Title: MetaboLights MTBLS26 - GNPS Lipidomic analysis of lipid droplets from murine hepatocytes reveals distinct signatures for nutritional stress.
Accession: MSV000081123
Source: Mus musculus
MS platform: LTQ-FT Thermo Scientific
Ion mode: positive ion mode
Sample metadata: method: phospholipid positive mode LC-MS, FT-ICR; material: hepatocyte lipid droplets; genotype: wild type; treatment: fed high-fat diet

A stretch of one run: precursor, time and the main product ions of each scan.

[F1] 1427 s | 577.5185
strong (>30%): 265.171
medium (5-30%): 134.964 148.999 151.036 164.956 239.037 247.164 313.223 321.227 503.416

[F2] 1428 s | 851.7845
strong (>30%): 551.467 577.460 578.438
medium (5-30%): 550.464 552.459 576.496 579.452 833.481 834.503
weak (<5%): 580.486

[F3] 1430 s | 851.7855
strong (>30%): 551.477 577.456 578.449
medium (5-30%): 550.459 552.416 576.539 579.486 833.465 834.514
weak (<5%): 580.421

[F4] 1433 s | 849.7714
strong (>30%): 549.456 550.432 575.435 576.404 577.458 578.457
medium (5-30%): 551.469 552.429 604.470 832.520

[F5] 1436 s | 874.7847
strong (>30%): 575.409 577.451 601.436 603.430 857.615
medium (5-30%): 839.586
weak (<5%): 857.046

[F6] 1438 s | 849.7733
strong (>30%): 549.505 550.418 575.528 576.392 577.449 578.484
medium (5-30%): 551.413 552.459 831.915 832.538

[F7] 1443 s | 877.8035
strong (>30%): 577.418 603.424
medium (5-30%): 859.545
weak (<5%): 578.468

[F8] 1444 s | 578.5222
strong (>30%): 265.165 266.190
medium (5-30%): 135.001 148.993 239.022 247.199 248.214 313.165 321.206 504.403

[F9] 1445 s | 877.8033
strong (>30%): 577.436 603.448
medium (5-30%): 578.317 859.570

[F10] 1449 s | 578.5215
strong (>30%): 239.046 247.164 265.186 266.174
medium (5-30%): 134.941 240.083 248.166 313.196 314.263 504.458

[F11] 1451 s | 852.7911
strong (>30%): 552.467 577.433 578.453 579.450
medium (5-30%): 551.453 553.453 835.534
weak (<5%): 834.467

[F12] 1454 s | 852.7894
strong (>30%): 552.432 577.418 578.490 579.497
medium (5-30%): 551.490 553.546 835.526
weak (<5%): 834.473

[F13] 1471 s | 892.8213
strong (>30%): 592.554 593.576
medium (5-30%): 564.806 578.124 579.360 591.634 604.645 605.538 618.459 619.544

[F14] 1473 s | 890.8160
strong (>30%): 591.441 603.471 617.442
medium (5-30%): 575.570 577.438 605.594 873.704
weak (<5%): 563.571 589.592

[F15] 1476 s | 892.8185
strong (>30%): 579.576 592.409 593.608 605.456 618.528 619.542 875.638
medium (5-30%): 578.513 591.189 604.487

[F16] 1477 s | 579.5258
strong (>30%): 239.055 248.156 265.184 266.174 267.186
medium (5-30%): 240.055 247.130 249.188 314.206 505.407

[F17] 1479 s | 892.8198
strong (>30%): 592.395 593.596 605.473 618.474
medium (5-30%): 578.429 590.704 591.498 604.480 619.677 875.798

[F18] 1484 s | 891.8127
strong (>30%): 578.342 591.432 592.447 603.424 604.584 617.467 618.627
medium (5-30%): 577.400 606.508 874.598

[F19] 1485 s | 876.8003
strong (>30%): 577.464 603.447
medium (5-30%): 859.515

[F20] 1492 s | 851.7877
strong (>30%): 551.465 577.437 578.468
medium (5-30%): 552.430
weak (<5%): 833.560

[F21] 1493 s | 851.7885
strong (>30%): 552.465 577.426 578.427
medium (5-30%): 551.502 834.542

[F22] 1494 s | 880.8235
strong (>30%): 577.490 578.485 579.484 580.467 605.506 606.521
medium (5-30%): 581.624 607.503 862.530
weak (<5%): 552.418

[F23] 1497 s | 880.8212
strong (>30%): 577.497 578.455 579.499 580.497 605.549 606.485
medium (5-30%): 581.444 607.493 862.528
weak (<5%): 552.418

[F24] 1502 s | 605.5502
strong (>30%): 247.119 265.179 293.134
medium (5-30%): 239.049 266.212 267.086 275.198 321.222 341.286 531.453

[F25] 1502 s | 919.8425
strong (>30%): 578.459 590.555 592.396 619.645 620.456 632.616 902.831
medium (5-30%): 577.483 604.737 646.559

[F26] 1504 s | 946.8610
strong (>30%): 577.523 580.642 605.598 606.660 900.752
medium (5-30%): 578.435 579.621 647.716 690.779 918.636

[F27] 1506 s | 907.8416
strong (>30%): 578.492 579.514 580.529 605.479 606.533 607.551 608.591 633.541 634.506 890.595

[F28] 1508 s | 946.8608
strong (>30%): 577.553 578.524 580.483 605.408 606.515 900.769
medium (5-30%): 647.633 690.557 918.556 929.915

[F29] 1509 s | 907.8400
strong (>30%): 578.473 579.514 580.465 605.483 606.528 607.493 608.446 633.502 634.496 890.528

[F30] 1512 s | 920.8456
strong (>30%): 620.412 621.586
medium (5-30%): 575.911 577.633 579.501 592.501 595.441 633.558 646.643 903.806

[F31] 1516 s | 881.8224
strong (>30%): 578.508 579.489 580.425 581.446 582.521 599.546 606.525 607.514 608.463 625.553

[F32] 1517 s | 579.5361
strong (>30%): 136.981 165.038 239.063 265.145 266.174 267.111
medium (5-30%): 151.081 247.142 248.124 313.253

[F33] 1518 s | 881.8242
strong (>30%): 578.459 579.471 580.467 581.529 582.534 599.408 606.432 607.466 608.582 625.392

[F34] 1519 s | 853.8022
strong (>30%): 552.484 579.453 580.403
medium (5-30%): 551.350 835.538
weak (<5%): 575.826

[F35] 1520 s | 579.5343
strong (>30%): 136.985 239.050 253.094 265.185 266.240 267.161
medium (5-30%): 150.990 165.007 240.051 247.158

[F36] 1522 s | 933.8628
strong (>30%): 603.517 605.448 606.494 633.566 634.441 916.496
medium (5-30%): 579.556 604.443 632.397 635.640

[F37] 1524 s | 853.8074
strong (>30%): 552.421 579.496 580.462
medium (5-30%): 551.424

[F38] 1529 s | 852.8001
strong (>30%): 551.454 579.465
medium (5-30%): 552.345 577.443 578.490

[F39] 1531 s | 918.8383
strong (>30%): 577.447 591.452 603.453 619.525 631.494 645.441 901.525
medium (5-30%): 589.488 605.466 617.520

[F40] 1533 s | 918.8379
strong (>30%): 577.477 591.424 619.463 631.522 645.464
medium (5-30%): 603.469 605.466 617.461 633.518 901.590

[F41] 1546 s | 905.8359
strong (>30%): 577.286 578.554 605.801 606.634 623.587 631.461 632.333
medium (5-30%): 599.664 634.778 888.492

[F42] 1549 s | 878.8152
strong (>30%): 577.417 578.390 579.467 605.457
medium (5-30%): 603.991 604.665 861.419
weak (<5%): 861.948

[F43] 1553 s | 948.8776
strong (>30%): 579.447 580.486 608.720 888.737
medium (5-30%): 590.545 634.182 677.630 678.684 688.234 931.681

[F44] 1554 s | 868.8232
strong (>30%): 579.526 580.493 581.491

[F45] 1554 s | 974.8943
strong (>30%): 928.629
medium (5-30%): 578.338 606.597 608.537 619.455 633.668 634.416 946.909
weak (<5%): 690.636

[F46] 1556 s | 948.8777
strong (>30%): 579.611 580.532 603.613 888.814
medium (5-30%): 311.136 552.467 577.781 605.142 675.858 902.457

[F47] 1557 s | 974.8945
strong (>30%): 578.565 634.629 928.770
medium (5-30%): 608.501 914.909 928.253
weak (<5%): 633.364 710.455 946.727

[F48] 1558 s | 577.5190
strong (>30%): 265.164
medium (5-30%): 134.991 136.943 149.007 165.028 238.976 247.167 313.204 321.242 503.430

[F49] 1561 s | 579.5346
strong (>30%): 239.078 253.076 265.169 266.186
medium (5-30%): 136.983 150.992 165.014 247.176 248.151 267.064

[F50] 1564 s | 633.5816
strong (>30%): 265.153 321.241
medium (5-30%): 148.964 247.191 293.161 295.124 303.300 369.256 377.330 559.449

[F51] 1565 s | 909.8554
strong (>30%): 578.500 579.438 580.449 608.507 609.540 625.429 627.465 635.502 636.598 653.424

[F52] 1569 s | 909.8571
strong (>30%): 578.480 579.431 580.556 608.480 609.460 610.478 627.480 634.491 635.511 636.536

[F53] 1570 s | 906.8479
strong (>30%): 577.442 607.484 633.469
medium (5-30%): 578.266 605.483 606.571 889.578
weak (<5%): 579.423 632.511

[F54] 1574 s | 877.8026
strong (>30%): 577.385 578.482 603.468 604.498
medium (5-30%): 576.323 860.404

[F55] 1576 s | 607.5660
strong (>30%): 239.028 265.201 266.207 267.122 295.149
medium (5-30%): 151.012 165.081 221.121 277.285 351.235

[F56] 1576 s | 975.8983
strong (>30%): 929.880
medium (5-30%): 578.587 579.633 635.818 691.321

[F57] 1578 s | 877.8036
strong (>30%): 577.442 578.457 604.507
medium (5-30%): 603.502 860.473
weak (<5%): 576.816

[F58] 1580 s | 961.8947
strong (>30%): 603.346 604.700 605.408 631.564 632.515 660.463 661.496 662.443
medium (5-30%): 606.540 633.652

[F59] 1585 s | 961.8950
strong (>30%): 604.525 606.333 607.607 634.539 660.427 661.360 662.102 662.735 688.753 944.827

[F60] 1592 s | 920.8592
strong (>30%): 577.432 591.480 621.527 633.512 647.511
medium (5-30%): 593.513 605.476 619.495 620.563 903.524

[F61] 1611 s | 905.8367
strong (>30%): 345.318 577.428 578.563 601.793 604.567 605.345 606.485 623.355 625.465 632.348

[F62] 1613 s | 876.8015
strong (>30%): 577.449 603.487
medium (5-30%): 859.543
weak (<5%): 575.471 602.563 858.562

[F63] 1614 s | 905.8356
strong (>30%): 577.766 578.664 599.474 604.466 605.431 606.541 632.778 649.580
medium (5-30%): 577.055 623.471

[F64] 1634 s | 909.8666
strong (>30%): 579.427 607.508 608.472 635.518 636.538
medium (5-30%): 551.407 578.465 580.478 627.456 634.560

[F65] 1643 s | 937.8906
strong (>30%): 579.507 599.527 625.409 655.443 663.613 664.630 681.560
medium (5-30%): 578.388 633.655 637.550

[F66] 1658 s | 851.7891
strong (>30%): 551.458 552.425 577.454 578.457
medium (5-30%): 834.465

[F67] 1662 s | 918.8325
strong (>30%): 591.448 603.365 619.468 645.591
medium (5-30%): 577.482 605.676 617.589 631.538 872.607 901.563

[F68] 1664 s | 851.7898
strong (>30%): 577.456 578.474
medium (5-30%): 551.472 552.449 834.678

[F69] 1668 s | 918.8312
strong (>30%): 577.495 591.585 603.443 619.541 645.549 901.748
medium (5-30%): 575.567 589.435 605.583 631.505

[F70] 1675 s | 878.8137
strong (>30%): 577.399 578.466 579.481 604.480 605.496
medium (5-30%): 603.516 860.558 861.600
weak (<5%): 551.351

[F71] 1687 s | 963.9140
strong (>30%): 577.470 578.460 633.558 634.525 662.563 663.546 664.523 689.580 690.558
medium (5-30%): 606.481

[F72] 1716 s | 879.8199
strong (>30%): 577.442 578.457 579.458 605.523 606.483
medium (5-30%): 580.471 604.545 623.502 861.511 862.651

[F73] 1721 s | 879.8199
strong (>30%): 577.478 578.461 579.486 605.503 606.521
medium (5-30%): 580.521 597.397 604.473 623.368 861.571

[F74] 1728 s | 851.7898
strong (>30%): 552.572 577.460 578.453
medium (5-30%): 551.512 834.633
weak (<5%): 579.565

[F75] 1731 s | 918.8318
strong (>30%): 591.662 901.588
medium (5-30%): 575.561 577.637 589.323 619.351 631.545 645.776 900.597
weak (<5%): 841.455

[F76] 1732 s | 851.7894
strong (>30%): 552.586 577.410 578.454
medium (5-30%): 551.522 834.584
weak (<5%): 575.462

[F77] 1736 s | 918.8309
strong (>30%): 577.465 591.491 619.488 631.808 645.590 900.536
medium (5-30%): 573.326 603.499 634.656 901.769

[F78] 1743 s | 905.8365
strong (>30%): 577.434 578.488 604.383 605.434 606.603 631.586 632.589 888.667
medium (5-30%): 603.521 649.578

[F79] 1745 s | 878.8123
strong (>30%): 577.436 578.474 579.472 604.502 605.461
medium (5-30%): 603.455 860.490 861.487

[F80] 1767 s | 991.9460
strong (>30%): 606.263 634.599 662.628 690.724 691.738 692.690 718.661
medium (5-30%): 577.513 578.518 633.528

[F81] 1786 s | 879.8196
strong (>30%): 577.410 578.448 579.525 580.549 597.495 599.410 605.615 606.428 623.415 862.697

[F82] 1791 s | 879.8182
strong (>30%): 577.478 578.417 579.452 580.557 597.422 599.493 605.537 606.631 623.473
medium (5-30%): 862.640

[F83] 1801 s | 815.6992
strong (>30%): 184.148 559.587
medium (5-30%): 225.232 303.000 438.860 558.454 631.953 698.727 739.035 757.864

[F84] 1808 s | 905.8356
strong (>30%): 606.636 623.375 649.579
medium (5-30%): 578.612 599.553 603.374 605.689 625.516 626.556 837.075

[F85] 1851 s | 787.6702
strong (>30%): 184.011 769.408
medium (5-30%): 778.077
weak (<5%): 496.455 705.636 718.818

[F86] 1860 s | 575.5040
strong (>30%): 313.300 319.318 506.840 528.782 556.750
medium (5-30%): 237.135 245.197 263.202 265.323 339.277

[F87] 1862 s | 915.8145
strong (>30%): 847.800 869.520
medium (5-30%): 558.495 656.727 754.091 767.774 791.545 841.591 881.000 885.189

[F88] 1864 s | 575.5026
strong (>30%): 506.783 556.732
medium (5-30%): 263.216 265.301 313.163 319.336 339.338 507.877 528.785 557.859

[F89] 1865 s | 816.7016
strong (>30%): 183.961 748.636
medium (5-30%): 770.692 798.809
weak (<5%): 618.836 734.624

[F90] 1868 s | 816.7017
strong (>30%): 748.706
medium (5-30%): 184.051 686.910 702.941 747.740 756.676 770.158 770.816 788.762 798.761

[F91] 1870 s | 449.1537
strong (>30%): 235.934 430.970
medium (5-30%): 137.132 318.909 388.947 433.175
weak (<5%): 313.371 380.927 419.814 439.895

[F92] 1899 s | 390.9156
strong (>30%): 228.873 242.884
medium (5-30%): 214.946 232.900 247.037 260.967 344.901 354.220 367.708 373.241

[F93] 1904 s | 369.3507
strong (>30%): 135.100 146.987 161.036 175.136 203.236 243.110 257.091 280.925 287.277 327.074

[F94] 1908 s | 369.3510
strong (>30%): 134.973 147.086 161.111 203.147 233.255 243.096 257.221 281.071 287.262 327.096

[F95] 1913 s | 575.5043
strong (>30%): 163.085 237.139 263.281 265.269 313.208 319.316 339.201 506.866 514.788 528.966

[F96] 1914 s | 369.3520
strong (>30%): 134.983 147.096 161.036 189.113 203.067 233.199 243.185 259.081 287.141 327.037

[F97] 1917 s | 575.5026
strong (>30%): 237.223 245.180 263.220 265.224 319.319 339.325 501.500 506.924 528.947 556.988

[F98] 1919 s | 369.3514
strong (>30%): 146.971 161.088 189.060 233.122 243.116 257.268 259.328 273.329 281.095 327.003

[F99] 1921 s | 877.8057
strong (>30%): 577.414 578.465 604.488
medium (5-30%): 603.480 860.584

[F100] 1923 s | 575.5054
strong (>30%): 237.229 245.243 263.192 265.323 313.325 319.195 339.364 506.810 528.891
medium (5-30%): 219.163

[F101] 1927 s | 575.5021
strong (>30%): 163.148 263.227 313.381 319.378 339.254 501.387
medium (5-30%): 237.156 265.283 311.288 506.866

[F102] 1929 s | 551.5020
strong (>30%): 239.117 482.978 490.705 532.906
medium (5-30%): 355.870 406.819 463.547 484.018 507.912 533.616

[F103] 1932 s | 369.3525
strong (>30%): 135.096 147.041 161.155 189.023 203.207 233.251 243.204 257.245 281.082 327.086

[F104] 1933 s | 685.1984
strong (>30%): 429.032 429.991
medium (5-30%): 281.069 341.111 341.960 355.102 356.025 411.365 667.549 677.267

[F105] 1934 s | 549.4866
strong (>30%): 211.205 237.207 265.238 293.277 313.218 460.991 481.905 503.041 511.071 531.860

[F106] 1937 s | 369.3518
strong (>30%): 135.125 147.056 161.089 189.134 203.082 233.196 243.231 281.068 287.258 327.166

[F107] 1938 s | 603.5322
strong (>30%): 265.158 339.368
medium (5-30%): 247.175 321.167 437.451 442.503 482.903 529.639 556.997 585.383

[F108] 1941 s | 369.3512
strong (>30%): 135.098 147.048 161.157 203.212 233.269 243.144 257.208 259.279 281.083 327.057

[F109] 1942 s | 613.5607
strong (>30%): 339.249 356.073 357.132 358.093 544.746 595.970
medium (5-30%): 313.254 314.263 340.356 578.644

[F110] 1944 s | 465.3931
strong (>30%): 126.957 265.213
medium (5-30%): 109.135 121.088 135.079 150.977 247.223 345.063 418.875 446.908

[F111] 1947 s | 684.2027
strong (>30%): 341.019 429.025
medium (5-30%): 267.050 354.970 410.344 578.508 666.635
weak (<5%): 221.125 384.365

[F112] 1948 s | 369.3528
strong (>30%): 135.116 146.987 161.082 175.097 203.121 233.200 243.224 259.217 281.050 327.065

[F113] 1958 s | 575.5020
strong (>30%): 237.263 245.169 263.195 265.119 313.325 319.322 339.383 501.566 507.010
medium (5-30%): 149.132

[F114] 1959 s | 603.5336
strong (>30%): 265.215 339.284
medium (5-30%): 321.188 385.412 443.723 520.915 529.559 534.861 535.710 585.748

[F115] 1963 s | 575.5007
strong (>30%): 237.183 263.119 265.334 311.378 313.385 319.279 339.322
medium (5-30%): 146.942 149.152 501.658

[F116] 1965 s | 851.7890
strong (>30%): 552.525 577.275 578.452
medium (5-30%): 551.385
weak (<5%): 604.946 783.416 790.867 833.230

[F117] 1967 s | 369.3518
strong (>30%): 135.011 147.110 161.038 203.151 233.212 243.143 257.247 280.977 287.253 327.143

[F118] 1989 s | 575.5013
strong (>30%): 135.040 237.186 263.167 265.218 313.282 319.304 339.339 528.778 563.690
medium (5-30%): 137.079
